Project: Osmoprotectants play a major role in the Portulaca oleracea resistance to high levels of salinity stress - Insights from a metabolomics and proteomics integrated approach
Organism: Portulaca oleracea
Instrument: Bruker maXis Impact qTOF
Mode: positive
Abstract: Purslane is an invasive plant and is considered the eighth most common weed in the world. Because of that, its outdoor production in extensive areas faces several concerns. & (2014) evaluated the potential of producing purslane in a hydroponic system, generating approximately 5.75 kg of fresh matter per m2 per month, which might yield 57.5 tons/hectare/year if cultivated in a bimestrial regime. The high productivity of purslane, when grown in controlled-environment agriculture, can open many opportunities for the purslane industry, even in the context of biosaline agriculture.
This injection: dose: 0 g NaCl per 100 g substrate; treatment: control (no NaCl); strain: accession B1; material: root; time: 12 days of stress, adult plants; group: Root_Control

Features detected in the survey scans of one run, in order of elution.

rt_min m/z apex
3.90 286.1 9.2e2
3.90 509.8 8.7e2
3.90 810.6 8.2e2
3.91 295.3 9.4e2
3.91 781.1 9.2e2
3.91 432.4 1.6e3
3.91 430.9 9.6e2
3.91 1013.2 8.9e2
3.91 299.9 8.4e2
3.92 492.9 9.2e2
3.93 495.8 9.4e2
3.93 453.8 8.3e2
3.94 307.2 2.4e3
3.94 468.4 1.1e3
3.95 445.4 1.3e3
3.95 1042.2 8.4e2
3.95 295.3 8.4e2
3.96 327.2 1.7e3
3.96 441.4 9.5e2
3.96 359.3 9.3e2
3.96 512.4 8.4e2
3.97 452.4 1.5e3
3.98 307.2 2.3e3
3.98 323.1 2.2e3
3.98 453.4 1.0e3
3.98 354.3 9.6e2
3.99 772.6 2.2e3
3.99 362.9 1.5e3
3.99 406.3 1.1e3
3.99 372.9 1.0e3
3.99 295.9 9.3e2
3.99 1013.2 8.6e2
4.00 509.8 1.1e3
4.00 954.7 8.9e2
4.01 324.1 1.1e3
4.01 339.3 1.1e3
4.01 341.3 8.6e2
4.01 810.1 8.5e2
4.01 323.1 2.4e3
4.01 310.9 1.7e3
4.01 661.8 1.0e3
4.01 797.2 8.6e2
4.02 816.6 2.4e3
4.02 637.5 1.8e3
4.02 286.1 1.1e3
4.02 897.1 1.1e3
4.02 739.2 9.3e2
4.02 377.3 8.5e2
4.02 397.3 8.4e2
4.03 984.2 1.0e3
4.03 736.6 8.3e2
4.04 371.3 2.4e3
4.05 734.6 1.3e3
4.06 926.2 9.4e2
4.06 633.5 9.4e2
4.06 301.1 1.9e3
4.06 817.7 1.6e3
4.06 854.6 1.2e3
4.06 313.2 8.2e2
4.07 409.3 1.1e3
4.07 1129.3 1.0e3
4.08 778.2 1.0e3
4.09 637.5 1.9e3
4.09 718.5 1.3e3
4.09 839.1 1.0e3
4.09 549.4 9.7e2
4.09 373.9 8.7e2
4.10 362.9 1.4e3
4.10 700.8 1.0e3
4.10 604.8 1.0e3
4.11 855.6 1.4e3
4.11 816.9 8.8e2
4.11 817.7 1.4e3
4.11 430.9 1.1e3
4.11 359.3 9.4e2
4.12 632.5 2.2e3
4.13 306.1 2.0e3
4.13 293.2 1.5e3
4.13 471.4 1.2e3
4.13 595.5 1.2e3
4.13 655.5 1.1e3
4.13 664.5 1.0e3
4.13 874.6 9.1e2
4.13 378.9 8.9e2
4.13 817.3 8.6e2
4.13 526.4 8.4e2
4.13 777.9 8.3e2
4.14 323.1 2.4e3
4.14 482.4 1.3e3
4.14 475.4 1.2e3
4.14 868.1 1.0e3
4.16 310.9 1.8e3
4.16 372.9 1.1e3
4.16 490.9 1.1e3
4.16 315.2 1.1e3
4.16 371.3 2.4e3
4.16 681.5 1.1e3
4.16 525.3 8.7e2
4.17 762.6 2.3e3
4.17 301.1 2.0e3
